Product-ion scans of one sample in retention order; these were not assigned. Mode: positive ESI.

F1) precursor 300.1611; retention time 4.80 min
LARGE (>25%): m/z 105.0703; 133.0318; 255.1049
SMALL (<25%): m/z 105.0375; 164.1072; 191.1065; 197.8909; 253.8813; 265.1431

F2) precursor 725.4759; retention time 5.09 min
LARGE (>25%): m/z 725.4749
SMALL (<25%): m/z 113.0036; 171.0186; 250.0594; 284.1362; 315.0078; 381.2677; 424.2828; 425.1984; 443.2704; 507.3498; 508.2721; 508.3352; 525.3616; 579.3723; 607.3633

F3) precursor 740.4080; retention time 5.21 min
LARGE (>25%): m/z 740.4059
SMALL (<25%): m/z 84.0818; 107.0361; 223.0150; 227.0483; 231.0786; 294.0936; 393.2203; 502.8201; 554.3140; 636.3215; 716.3782; 723.3857

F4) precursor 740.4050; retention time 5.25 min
LARGE (>25%): m/z 740.3966
SMALL (<25%): m/z 76.0858; 76.0892; 84.0812; 161.7948; 173.0364; 212.0371; 237.0305; 239.0469; 244.8685; 270.0537; 304.3261; 304.3532; 304.3807; 353.1879; 354.1770; 393.2215; 425.2019; 476.7427; 537.8521; 554.3103; 608.3216; 636.3145; 705.7980; 723.3832

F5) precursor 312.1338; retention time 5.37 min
LARGE (>25%): m/z 185.0708; 213.0658; 266.1286; 312.1319
SMALL (<25%): m/z 90.9479; 91.0547; 105.0698; 113.9638; 121.0645; 125.0707; 127.9918; 130.0646; 137.0594; 141.9588; 146.0021; 158.0600; 159.9691; 160.0750; 178.0855; 195.0756; 202.0282; 216.0073; 227.0799; 238.0862; 248.0580; 248.1172; 255.0753; 271.0236; 271.0495; 294.1223

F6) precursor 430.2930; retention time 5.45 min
LARGE (>25%): m/z 430.2923
SMALL (<25%): m/z 76.0399; 81.0704; 85.0653; 95.0858; 100.0761; 105.0704; 107.0856; 109.1015; 131.0860; 133.1011; 145.1011; 147.1169; 157.1013; 158.0809; 159.1171; 161.1329; 173.1328; 185.1326; 197.1325; 199.1473; 209.1322; 211.1480; 213.1636; 223.1481; 225.1635; 227.1431; 227.1791; 229.1590; 241.1583; 241.1950; 319.2414; 337.2522; 398.2106; 399.2168; 412.2848

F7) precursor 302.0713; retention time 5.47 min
LARGE (>25%): m/z 223.0051; 246.0210; 261.0445; 279.0550
SMALL (<25%): m/z 120.0808; 126.0372; 127.0413; 204.9927; 238.0283; 241.0157; 252.0077; 256.0391; 261.1222; 264.0320; 287.0470; 302.0708

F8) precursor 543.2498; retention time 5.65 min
LARGE (>25%): m/z 425.1765; 443.1877; 461.1968; 497.2193
SMALL (<25%): m/z 279.0681; 403.1489; 405.1508; 407.1676; 423.1606; 433.1991; 442.1827; 460.1888; 466.2040; 479.2086; 520.2338

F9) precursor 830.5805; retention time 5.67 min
LARGE (>25%): m/z 335.2368; 353.2473; 371.2581; 389.2686
SMALL (<25%): m/z 225.1636; 227.1425; 235.1481; 243.1383; 245.1529; 253.1593; 271.1686; 285.1851; 297.1855; 307.2423; 311.2009; 317.2268; 407.2789; 424.3059

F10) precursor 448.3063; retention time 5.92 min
LARGE (>25%): m/z 145.1012; 309.2572; 337.2523; 355.2631; 412.2834; 430.2927; 448.3029
SMALL (<25%): m/z 76.0399; 79.0548; 81.0703; 91.0548; 95.0859; 105.0702; 107.0858; 109.1018; 119.0857; 135.1165; 147.1166; 149.1322; 152.0566; 158.0809; 159.1166; 161.1321; 167.9932; 199.1483; 201.1631; 209.1321; 213.1630; 215.1797; 227.1795; 319.2421; 327.2669; 373.2735; 394.3319; 412.3421; 430.3517

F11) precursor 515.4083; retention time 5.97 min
LARGE (>25%): m/z 164.0931; 379.2456; 515.4058
SMALL (<25%): m/z 81.0704; 95.0859; 109.1016; 201.1236; 335.2927

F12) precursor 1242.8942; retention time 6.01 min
LARGE (>25%): m/z 355.2629; 373.2735
SMALL (<25%): m/z 213.1642; 245.1532; 319.2416; 337.2524; 391.2799; 426.3212; 817.5798

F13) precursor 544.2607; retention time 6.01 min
LARGE (>25%): m/z 408.1745; 426.1847; 444.1953; 462.2057
SMALL (<25%): m/z 84.0813; 100.0400; 102.0918; 165.1031; 201.1233; 202.1267; 362.1704; 378.1673; 382.1588; 383.1681; 388.1527; 390.1635; 393.1531; 396.1747; 404.1454; 406.1588; 411.1619; 422.1552; 424.1696; 426.3388; 440.1637; 467.2146; 476.1858; 480.2255; 485.2251; 498.2290; 503.2395; 508.3700

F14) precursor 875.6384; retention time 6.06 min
LARGE (>25%): m/z 414.3000; 432.3105
SMALL (<25%): m/z 76.0399; 147.1168; 149.1326; 158.0811; 161.1325; 175.1471; 189.1637; 201.1641; 215.1796; 238.1438; 321.2577; 339.2681; 355.2636; 373.2744; 450.3211

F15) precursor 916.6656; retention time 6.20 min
LARGE (>25%): m/z 414.3003; 432.3106; 450.3212
SMALL (<25%): m/z 76.0400; 158.0812; 201.1635; 215.1795; 321.2577; 339.2679

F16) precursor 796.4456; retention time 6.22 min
LARGE (>25%): m/z 796.4387
SMALL (<25%): m/z 75.0841; 128.8578; 187.0747; 237.0341; 414.3004; 516.3820; 554.3104; 651.2690; 775.5838

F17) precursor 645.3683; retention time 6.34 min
LARGE (>25%): m/z 183.0917; 376.1681; 419.2228; 645.3672
SMALL (<25%): m/z 84.0814; 184.0995; 208.0869; 210.1275; 211.1211; 225.1382; 226.1467; 227.1536; 285.1279; 315.9980; 351.1722; 377.1763; 393.1949; 603.3259

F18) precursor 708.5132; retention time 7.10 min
LARGE (>25%): m/z 439.2029; 495.2657; 551.3279; 607.3908; 663.4537
SMALL (<25%): m/z 327.0773; 383.1401; 439.2636

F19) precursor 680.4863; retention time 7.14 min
LARGE (>25%): m/z 383.1408; 439.2034; 495.2657; 551.3282; 607.3906; 663.4533
SMALL (<25%): m/z 174.0375; 327.0769; 544.3379

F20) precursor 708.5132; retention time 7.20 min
LARGE (>25%): m/z 439.2029; 495.2657; 551.3282; 607.3906; 663.4535
SMALL (<25%): m/z 163.0754; 327.0775; 383.1404

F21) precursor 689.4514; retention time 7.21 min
LARGE (>25%): m/z 105.0702; 180.1018; 339.2679; 518.3625
SMALL (<25%): m/z 81.0705; 95.0859; 107.0857; 109.1010; 119.0858; 121.1016; 133.1015; 135.1169; 145.1012; 147.1169; 149.1324; 159.1169; 161.1322; 175.1483; 185.1321; 199.1482; 201.1636; 203.1426; 211.1480; 213.1637; 215.1793; 225.1636; 227.1797; 229.1587; 231.1740; 239.1793; 243.1742; 262.1440; 297.2213; 321.2570; 396.2914; 654.4131

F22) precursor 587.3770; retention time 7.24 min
LARGE (>25%): m/z 105.0702; 255.1701; 345.2171
SMALL (<25%): m/z 89.0604; 101.0965; 139.0865; 142.0862; 146.0963; 155.0815; 163.0752; 164.0786; 189.1021; 465.3066; 555.3533

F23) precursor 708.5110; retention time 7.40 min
LARGE (>25%): m/z 383.1407; 439.2031; 495.2659; 551.3290; 607.3913; 663.4528
SMALL (<25%): m/z 87.0442; 89.0604; 93.0703; 95.0859; 105.0706; 109.1019; 111.0441; 112.8654; 147.1174; 157.1224; 182.7930; 201.1613; 274.0918; 281.2292; 298.9354; 327.0781; 345.2188

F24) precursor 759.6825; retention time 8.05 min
LARGE (>25%): m/z 310.2162; 422.3415
SMALL (<25%): m/z 198.0913

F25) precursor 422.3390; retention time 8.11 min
LARGE (>25%): m/z 198.0914; 310.2162; 422.3405
SMALL (<25%): m/z 85.1018; 86.1050; 90.9770; 149.0232; 150.0269; 226.9517; 377.2867; 381.3203

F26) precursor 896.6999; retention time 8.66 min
LARGE (>25%): m/z 85.1017; 149.0234
SMALL (<25%): m/z 127.1485; 167.0331; 250.0824; 275.1654; 293.1740; 419.3186; 433.3307; 608.1638; 714.3587; 839.6724; 881.9597

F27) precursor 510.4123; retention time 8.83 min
LARGE (>25%): m/z 163.0753; 469.3284
SMALL (<25%): m/z 80.9483; 85.1017; 89.0602; 91.0547; 329.1719; 411.2559; 465.4081

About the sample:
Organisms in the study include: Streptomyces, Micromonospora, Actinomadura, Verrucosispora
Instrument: Q Exactive
Preparation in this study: Strains grown 7 days in medium A1 at 30 C, broth extracted with EtOAc, dissolved in MeOH at 2 mg/mL; Vanquish UHPLC, Kinetex C18 column, Q Exactive positive mode DDA.
This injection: time: 7 days; medium: medium A1; strain: PTE-030; method: Q Exactive, C18, positive mode; material: bacterial culture crude extract; extract: ethyl acetate
Title: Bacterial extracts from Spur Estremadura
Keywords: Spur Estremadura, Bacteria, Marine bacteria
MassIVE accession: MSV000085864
